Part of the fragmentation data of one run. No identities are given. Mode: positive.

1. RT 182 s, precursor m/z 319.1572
148.0757 100.0; 166.0863 99.8; 194.0811 55.1; 273.1598 29.5; 301.1561 16.3; 124.0755 5.2; 231.1500 4.3; 106.0652 4.1; 291.1704 4.0

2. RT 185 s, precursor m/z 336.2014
258.1313 100.0; 304.1364 52.5; 286.1266 36.8; 257.1284 15.3; 230.1364 9.0; 318.1639 8.3; 241.1045 8.1; 325.1268 6.8

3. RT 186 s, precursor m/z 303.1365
257.1285 100.0; 285.1234 99.6; 243.1125 26.8; 229.1337 18.5; 212.1064 4.4; 228.0881 4.2; 259.1427 4.2

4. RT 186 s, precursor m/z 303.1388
285.1235 100.0; 257.1284 93.4; 243.1123 22.1; 229.1337 15.8; 215.0811 6.2; 212.1069 5.0; 229.0974 4.6

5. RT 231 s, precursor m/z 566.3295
479.2614 100.0; 463.2656 19.6; 566.3296 17.9; 507.2589 6.8

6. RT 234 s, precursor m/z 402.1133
402.1134 100.0; 338.1151 41.9; 339.1234 15.1; 311.0920 8.0; 387.0900 3.9; 350.8665 1.7

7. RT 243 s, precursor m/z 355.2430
355.2442 100.0; 338.2113 39.3; 150.0774 13.8; 151.0803 5.2; 237.1096 3.7; 282.2225 3.3; 314.0677 3.0; 242.1160 2.8; 320.2916 2.7; 241.1053 1.8; 305.9375 1.7

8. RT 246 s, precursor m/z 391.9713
391.9716 100.0; 149.0230 15.0; 351.1482 14.0; 150.0265 7.8; 369.1582 6.9; 301.7445 3.5; 298.9171 3.2; 90.0005 3.1; 263.2786 3.1; 264.0453 3.0; 264.7636 2.9

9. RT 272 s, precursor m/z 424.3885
424.3895 100.0; 100.0756 72.5; 308.2941 14.2; 294.2794 7.1; 202.1089 5.4; 407.3576 4.1; 220.9345 3.2; 333.7238 2.9

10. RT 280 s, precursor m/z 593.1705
593.1701 100.0; 415.1074 67.5; 533.1494 56.8; 505.1544 44.7; 477.1584 35.4; 121.0281 22.4; 561.1423 20.9; 506.1621 17.5; 385.1329 16.5; 478.1666 12.4; 412.1215 10.6; 488.1541 8.4; 387.1112 8.1; 447.1339 8.1; 147.0443 6.6; 413.1248 6.3; 359.1171 5.5; 546.1528 4.7; 487.1458 4.6; 504.1470 4.5; 565.1770 3.9; 532.3568 3.1

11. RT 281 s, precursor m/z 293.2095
293.2089 100.0; 275.2003 34.1; 149.1325 32.0; 93.0699 28.1; 107.0857 16.6; 257.1895 9.0; 81.0698 8.0; 131.0854 7.9; 79.0544 7.6; 121.1012 7.2; 161.0956 7.2; 95.0857 6.1; 187.1119 5.6; 99.0801 5.5; 159.1168 5.5; 173.1324 5.2; 229.1949 5.0; 147.1168 4.8; 145.1015 4.7; 119.0857 4.5; 191.1421 4.4; 149.1224 4.4; 91.0540 4.2; 111.0805 3.7; 111.0436 3.5; 247.2053 3.3; 183.9056 3.2; 133.1012 3.1

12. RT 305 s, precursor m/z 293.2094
293.2090 100.0; 107.0854 13.2; 275.2007 12.7; 123.0805 9.0; 81.0701 8.5; 151.1112 6.4; 105.0699 5.8; 133.1013 4.8; 93.0699 4.8; 193.1227 4.6; 159.1175 4.2; 109.1016 4.1; 79.0542 3.7; 101.8968 3.7; 97.1014 3.4; 131.0852 3.4

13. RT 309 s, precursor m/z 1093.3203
547.1635 100.0; 519.1700 40.6; 546.1566 29.1; 491.1751 17.6; 518.1599 6.6; 397.1335 5.1

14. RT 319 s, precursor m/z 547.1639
547.1627 100.0; 519.1694 79.1; 491.1743 35.6; 398.1414 13.4; 397.1333 9.9; 518.1548 6.5; 490.1675 5.6

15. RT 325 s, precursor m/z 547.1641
547.1634 100.0; 519.1696 71.0; 491.1746 33.0; 398.1411 10.7; 397.1330 9.4; 490.1647 5.7; 518.1566 5.6; 343.2223 3.2

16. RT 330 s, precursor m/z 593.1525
546.1568 100.0; 545.1507 15.0; 547.1651 14.0; 529.1540 9.9; 517.1545 6.0; 518.1611 4.6

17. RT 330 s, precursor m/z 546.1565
546.1561 100.0; 518.1606 23.0; 517.1533 20.5; 489.1592 6.5; 490.1634 6.4; 501.1607 5.6; 425.1276 4.8; 529.1522 3.9; 400.1205 3.9; 140.0676 3.0; 397.1334 2.4; 516.1431 2.1; 473.1625 1.9; 471.2398 1.4; 471.1552 1.4; 310.1011 1.3; 467.4826 1.3; 151.0581 1.2

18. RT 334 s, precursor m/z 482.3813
395.3131 100.0; 482.3814 34.5; 379.3182 31.0

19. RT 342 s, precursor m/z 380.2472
339.2205 100.0; 321.2097 59.5; 357.2315 45.1; 99.0807 5.3

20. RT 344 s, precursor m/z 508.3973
421.3286 100.0; 508.3970 28.9; 405.3336 24.6

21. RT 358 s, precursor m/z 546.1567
546.1562 100.0; 518.1646 16.5; 517.1531 15.5; 490.1672 7.7; 489.1577 6.0; 529.1486 4.7; 519.1299 3.9; 96.0293 2.9

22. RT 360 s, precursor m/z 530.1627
530.1619 100.0; 501.1595 28.7; 502.1659 24.5; 473.1645 8.1; 474.1731 7.3; 485.1651 6.1; 425.1284 4.1; 409.1341 2.6; 384.1249 2.3; 114.0286 1.4; 335.7512 1.4; 76.0333 1.3; 253.7736 1.3; 148.1449 1.2; 135.1176 1.2

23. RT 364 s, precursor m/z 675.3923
543.3500 100.0; 675.3933 89.0; 367.3179 19.6; 331.0642 4.7; 348.2498 4.6

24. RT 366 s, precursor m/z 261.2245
261.2245 100.0; 85.1011 19.6; 77.0415 1.9

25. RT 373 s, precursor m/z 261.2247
261.2247 100.0; 85.1013 28.0; 166.9684 1.7

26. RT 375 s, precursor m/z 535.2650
535.2667 100.0; 97.0285 13.6; 331.2228 12.1; 447.2169 7.0; 507.2770 5.8; 377.4175 4.8; 517.2614 4.7; 312.7344 4.5; 282.3286 4.4; 195.1207 4.0; 198.1057 3.8; 90.8798 3.5

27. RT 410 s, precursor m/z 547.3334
111.0440 100.0; 269.0365 95.7; 194.9995 28.8; 251.0258 22.0; 547.3358 4.6

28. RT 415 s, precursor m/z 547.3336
111.0441 100.0; 269.0364 90.4; 194.9997 29.9; 251.0260 19.7; 83.0493 4.4; 547.3301 4.1

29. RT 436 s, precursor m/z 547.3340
111.0441 100.0; 269.0364 90.0; 194.9995 29.0; 251.0262 20.7

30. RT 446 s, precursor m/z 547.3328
111.0441 100.0; 269.0365 95.0; 194.9995 27.5; 251.0264 20.0; 547.3366 4.0

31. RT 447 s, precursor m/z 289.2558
289.2558 100.0; 85.1012 19.6; 90.9767 8.3; 220.9342 2.8; 212.1365 2.1; 230.1304 1.6; 130.9527 1.5; 107.9703 1.4

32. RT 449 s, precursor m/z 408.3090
250.1778 100.0; 81.0186 96.7; 94.0263 46.5; 221.1747 26.5; 266.1723 24.6; 178.1203 20.9; 136.0731 15.5; 164.1047 14.7; 150.0892 14.3; 206.1507 12.7; 192.1360 12.1; 236.1624 11.0; 122.0573 10.8; 406.2914 6.6; 120.0570 6.1; 265.2403 5.9; 115.1257 5.6; 267.3065 5.5; 248.1630 5.5; 209.0719 5.2; 147.8854 5.2; 108.0738 5.0

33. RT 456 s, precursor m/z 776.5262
689.4596 100.0; 349.1988 20.2; 776.5212 16.2; 461.2516 9.5; 702.4887 6.4

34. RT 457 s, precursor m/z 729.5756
250.2529 100.0; 220.0815 66.8; 711.5515 12.1; 238.0921 10.8; 133.0644 8.4; 202.0711 8.2; 176.0916 7.6; 492.4779 7.4; 81.0702 5.1; 82.0652 5.0; 268.2646 5.0; 250.2268 4.9; 119.0858 4.6; 470.3121 4.5; 105.0699 4.4; 159.1174 4.4; 145.1015 4.4; 203.1432 4.3

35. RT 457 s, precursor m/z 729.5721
250.2529 100.0; 220.0814 68.1; 711.5516 14.7; 238.0923 11.7; 174.0765 7.6; 250.2781 6.7; 176.0916 6.2; 133.0651 5.7; 470.3098 5.2; 202.0714 5.2; 158.0819 4.8; 85.0283 4.7; 492.4782 4.3; 140.0685 4.3; 157.1012 4.3; 145.1002 4.0

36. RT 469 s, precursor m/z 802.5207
802.5252 100.0; 640.4742 26.8; 184.0738 14.1; 335.6685 6.6; 140.0680 6.0; 578.4703 5.9; 489.3961 5.7; 398.9092 5.4; 283.8563 5.0; 307.8902 4.7

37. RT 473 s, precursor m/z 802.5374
715.4742 100.0; 321.1671 48.5; 802.5435 19.2; 184.0734 10.2; 715.5881 8.0; 140.0682 6.9; 395.9109 5.9; 234.8198 5.0; 633.4785 4.8; 128.9397 4.7; 406.1483 4.7; 113.0599 4.3

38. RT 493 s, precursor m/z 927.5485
571.2189 100.0; 649.2505 50.0; 631.2436 17.3; 529.2057 16.7; 589.2322 15.5; 617.2252 14.8; 558.2130 9.8; 588.2219 9.7; 455.1718 6.8; 556.1968 6.0; 634.2253 5.9; 599.2220 4.1

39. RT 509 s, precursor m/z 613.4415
613.4445 100.0; 315.1928 30.5; 321.2399 27.0; 319.2261 18.2; 317.2096 11.8; 119.0858 4.4; 440.2891 3.8; 145.1513 3.8; 307.1853 3.7; 312.6728 3.7; 416.9156 3.6; 186.2220 3.4; 147.1951 3.3

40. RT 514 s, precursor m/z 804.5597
717.4903 100.0; 349.1991 27.2; 804.5576 14.5; 461.2513 12.2; 786.5910 4.8; 166.1330 4.3

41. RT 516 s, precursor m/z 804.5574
717.4905 100.0; 349.1975 27.1; 804.5559 22.6; 461.2484 15.0; 731.5165 7.1; 730.5187 5.5; 786.5862 4.1

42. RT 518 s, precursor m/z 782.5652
782.5560 100.0; 236.1491 49.8; 693.5375 27.6; 750.5512 27.1; 474.3795 18.3; 765.5182 15.1; 456.3684 11.4; 144.1015 8.0; 747.5108 6.8; 184.0732 5.7; 652.5096 4.6; 634.4996 4.3; 137.0587 3.9; 742.7673 3.5; 471.8853 2.7; 134.0415 2.6; 91.0554 2.4; 350.1034 2.4; 86.0771 2.3

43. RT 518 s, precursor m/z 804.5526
717.4896 100.0; 731.5141 39.1; 349.1983 28.7; 804.5442 26.1; 461.2513 11.1; 730.5117 7.9; 416.2362 7.8; 406.4976 7.3

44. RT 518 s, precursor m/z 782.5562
782.5537 100.0; 236.1492 29.5; 693.5382 28.1; 750.5500 19.9; 474.3784 17.4; 765.5194 14.1; 456.3666 8.7; 691.5182 8.0; 747.5131 7.8; 634.5005 6.3; 512.3223 6.1; 144.1016 5.8; 703.5170 4.0; 652.5135 3.1; 494.3133 3.1; 171.0381 2.9; 675.5198 2.5; 380.2388 2.4; 343.0827 2.2; 330.7782 2.1

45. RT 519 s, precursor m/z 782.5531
782.5511 100.0; 693.5370 29.8; 236.1491 21.2; 765.5220 12.6; 750.5513 10.9; 747.5127 10.7; 474.3788 8.9; 634.4999 8.1; 691.5208 6.9; 512.3226 4.5; 652.5134 4.2; 184.0730 3.9; 456.3704 3.9; 709.5367 3.9; 144.1020 2.9; 703.5295 2.6; 494.3140 2.4; 761.1246 2.3; 171.0387 2.3; 680.9042 2.2; 773.2291 2.1; 269.2864 2.1; 575.7878 2.1; 165.9199 2.0; 721.5297 2.0; 158.9629 1.9; 556.6086 1.9; 286.0687 1.9

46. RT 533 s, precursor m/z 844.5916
723.5172 100.0; 347.2200 60.1; 757.5247 19.5; 727.5084 16.3; 699.5125 12.4; 459.2719 7.4; 741.5279 6.2; 441.2615 5.8; 425.4673 4.4; 668.8724 4.4; 360.6889 4.4; 229.1140 4.2; 376.1781 4.1; 314.7766 4.0; 270.1505 4.0

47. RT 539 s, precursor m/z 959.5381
639.2292 100.0; 607.2031 84.4; 589.1916 52.7; 444.2133 27.2; 621.2173 23.6; 681.2403 20.7; 563.2123 16.7; 507.2215 9.9; 579.2106 8.9; 545.2049 7.5; 649.2264 7.0; 565.1899 6.2; 681.3445 6.0; 535.2206 6.0; 426.2030 5.1; 493.2079 4.5; 692.5931 4.3; 494.9592 4.0

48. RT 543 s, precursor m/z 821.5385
821.5367 100.0; 347.2197 31.5; 497.3094 17.5; 313.2707 4.8; 91.0392 4.0; 399.2655 4.0; 185.0417 3.7; 190.2192 3.4; 320.9754 3.3

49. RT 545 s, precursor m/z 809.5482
809.5485 100.0; 680.5059 22.7; 184.0730 10.4; 634.5029 7.0; 662.4937 6.3; 791.6132 6.0; 236.1480 3.0; 237.1519 2.1; 746.2809 2.0; 93.9806 1.9; 350.3827 1.8; 450.5129 1.8; 178.9708 1.8; 153.8244 1.7; 258.0482 1.7; 542.4476 1.6; 248.2665 1.6

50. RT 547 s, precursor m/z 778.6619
236.1492 100.0; 778.6611 94.7; 514.4145 27.4; 144.1019 16.1; 500.3929 16.0; 252.1450 15.1; 496.3997 13.2; 482.3849 10.9; 602.5051 5.1; 118.0864 4.3; 498.3801 4.2

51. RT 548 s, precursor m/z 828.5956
741.5270 100.0; 347.2193 35.5; 828.5944 13.4; 459.2722 6.7; 587.4286 6.3; 113.0596 4.3

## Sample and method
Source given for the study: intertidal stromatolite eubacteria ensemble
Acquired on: Q Exactive
Preparation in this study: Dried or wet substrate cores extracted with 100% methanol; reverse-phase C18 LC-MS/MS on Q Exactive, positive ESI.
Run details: extract: methanol (100%); time: day 2; material: stromatolite substrate core; method: C18 reverse phase, positive ESI, Q Exactive; core depth: top; setting: Middle of pool
Project: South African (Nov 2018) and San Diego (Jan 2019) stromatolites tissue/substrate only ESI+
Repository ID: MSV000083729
